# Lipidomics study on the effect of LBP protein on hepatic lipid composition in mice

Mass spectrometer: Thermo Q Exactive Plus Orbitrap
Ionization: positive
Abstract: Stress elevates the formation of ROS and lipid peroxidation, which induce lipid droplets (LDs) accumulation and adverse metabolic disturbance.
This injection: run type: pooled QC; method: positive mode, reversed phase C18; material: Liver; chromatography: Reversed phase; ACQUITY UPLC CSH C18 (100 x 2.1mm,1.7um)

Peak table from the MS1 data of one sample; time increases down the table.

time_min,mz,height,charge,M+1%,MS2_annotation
11.63,824.6512,2.4e7,1,56,PC O-40:4; C48H90NO7P [M+H]+
11.64,624.5557,3.1e7,1,44,DG 35:2; C38H70O5 [M+NH4]+
11.67,580.5651,2.2e7,1,38,Cer 37:1;O2; C37H73NO3 [M+H]+
11.67,622.6130,1.8e7,1,46,
11.69,758.2203,3.2e8,1,74,
11.69,688.5860,1.5e8,1,48,
11.69,693.5414,3.8e7,1,45,
11.69,650.5713,2.6e7,1,46,DG 37:3; C40H72O5 [M+NH4]+
11.69,786.2548,1.7e7,1,70,
11.77,603.4613,4.1e7,1,41,
11.79,780.5888,4.2e7,1,51,
11.83,972.7326,2.4e7,1,58,
11.85,835.6639,6.6e7,1,52,C47H93N2NaO6P+
11.85,790.6304,4.0e7,1,45,PC 36:0; C44H88NO8P [M+H]+
11.85,816.6450,3.3e7,1,50,PC 38:1; C46H90NO8P [M+H]+
11.87,813.6826,2.4e9,1,53,C47H93N2O6P [M+H]+
11.87,1626.3581,4.3e7,1,103,
11.87,203.4176,2.7e7,2,14,
11.89,203.4237,1.7e7,2,13,
11.95,787.6670,1.3e9,1,51,
11.95,662.5708,5.4e8,1,46,DG 38:4; C41H72O5 [M+NH4]+
11.95,341.3041,2.6e7,1,23,C21H41O3+
11.95,645.5448,2.3e7,1,48,
11.97,688.5854,2.3e7,1,48,
11.97,667.5261,1.9e7,1,40,
11.99,612.5553,2.9e8,1,40,DG 34:1; C37H70O5 [M+NH4]+
11.99,617.5109,4.6e7,1,42,
11.99,809.6490,3.5e7,1,47,
11.99,577.5175,2.9e7,1,41,C37H69O4+
11.99,313.2728,2.5e7,1,18,
12.04,638.5712,8.4e8,1,43,DG 36:2; C39H72O5 [M+NH4]+
12.04,339.2885,1.0e8,1,23,C21H39O3+
12.04,603.5338,5.3e7,1,42,C39H72O5 [M+H-H2O]+
12.04,621.5449,1.9e7,1,41,
12.06,643.5256,1.5e8,1,44,
12.08,659.5008,1.7e7,1,46,
12.20,664.5866,2.2e8,1,46,DG 38:3; C41H74O5 [M+NH4]+
12.20,620.5970,8.5e7,1,42,
12.20,669.5418,3.7e7,1,47,C41H74NaO5+
12.20,602.5866,3.7e7,1,47,Cer 40:2;O2; C40H77NO3 [M+H-H2O]+
12.20,337.2728,2.5e7,1,24,C21H37O3+
12.20,341.3042,2.4e7,1,25,
12.20,642.5788,1.7e7,1,43,
12.21,774.5993,2.2e7,1,47,PE 38:1; C43H84NO8P [M+H]+
12.23,594.5810,1.5e8,1,41,
12.23,576.5700,6.9e7,1,43,
12.23,616.5635,2.2e7,1,46,
12.25,463.4472,2.6e7,1,29,
12.27,810.6800,8.7e7,1,53,HexCer 42:2;O2; C48H91NO8 [M+H]+
12.27,832.6616,1.9e7,1,54,
12.31,815.6974,7.2e7,1,48,C47H96N2O6P+
12.32,646.6124,3.2e8,1,47,Cer 42:3;O2; C42H79NO3 [M+H]+
12.32,628.6018,1.1e8,1,44,C42H78NO2+
12.32,668.5944,4.4e7,1,49,C42H79NNaO3+
12.32,747.7327,1.7e7,1,49,
12.35,784.6647,7.8e7,1,52,HexCer 40:1;O2; C46H89NO8 [M+H]+
12.36,789.6825,3.6e7,1,49,C45H93N2O6P [M+H]+
12.38,620.5970,7.6e7,1,47,
12.38,602.5864,3.3e7,1,43,C40H76NO2+
12.42,827.6982,4.1e7,1,50,
12.44,269.2257,1.1e8,1,21,
12.48,833.7080,2.1e7,1,47,
12.50,801.6829,1.1e9,1,51,
12.50,823.6641,6.9e7,1,52,
12.61,832.2388,2.3e8,1,82,
12.64,269.2257,1.3e8,1,22,
12.74,634.6126,8.1e7,1,47,Cer 41:2;O2; C41H79NO3 [M+H]+
12.74,616.6020,3.5e7,1,44,Cer 41:2;O2; C41H79NO3 [M+H-H2O]+
12.74,656.5944,2.4e7,1,43,C41H79NNaO3+
12.79,624.6282,6.7e7,1,44,
12.81,608.5970,4.3e7,1,45,Cer 39:1;O2; C39H77NO3 [M+H]+
12.81,590.5862,2.2e7,1,41,Cer 39:1;O2; C39H77NO3 [M+H-H2O]+
12.88,798.6804,7.5e7,1,50,HexCer 41:1;O2; C47H91NO8 [M+H]+
12.90,647.4578,7.0e8,1,46,
12.90,803.6981,2.6e7,1,53,SM 41:0;O2; C46H95N2O6P [M+H]+
12.92,634.6127,6.1e7,1,47,
12.92,616.6020,2.4e7,1,44,
12.94,974.7485,3.2e7,1,59,Hex2Cer 42:1;O2; C54H103NO13 [M+H]+
12.94,656.5935,1.7e7,1,43,
12.94,841.7136,1.7e7,1,54,C49H98N2O6P+
12.96,619.5263,4.3e7,1,39,
12.98,614.5713,1.8e7,1,41,DG 34:0; C37H72O5 [M+NH4]+
13.00,837.6795,5.8e7,1,52,
13.02,815.6983,1.6e9,1,53,C47H96N2O6P+
13.02,810.5999,6.5e7,1,49,PC 38:4; C46H84NO8P [M+H]+
13.02,786.5987,6.2e7,1,45,C44H85NO8P+
13.02,760.5832,5.1e7,1,48,
13.02,768.5528,3.0e7,1,52,
13.02,874.7842,2.9e7,1,55,
13.02,758.5684,2.8e7,1,45,PC 34:2; C42H80NO8P [M+H]+
13.02,834.5983,2.8e7,1,53,PC 40:6; C48H84NO8P [M+H]+
13.02,813.6829,2.7e7,1,53,
13.02,876.7967,1.9e7,1,49,
13.02,872.7679,1.8e7,1,48,
13.02,792.5516,1.7e7,1,46,
13.04,744.5909,1.7e8,1,53,
13.04,727.5649,6.6e7,1,51,
13.06,666.6024,3.8e7,1,42,DG 38:2; C41H76O5 [M+NH4]+
13.08,640.5866,5.6e7,1,42,DG 36:1; C39H74O5 [M+NH4]+
13.08,645.5419,2.0e7,1,40,
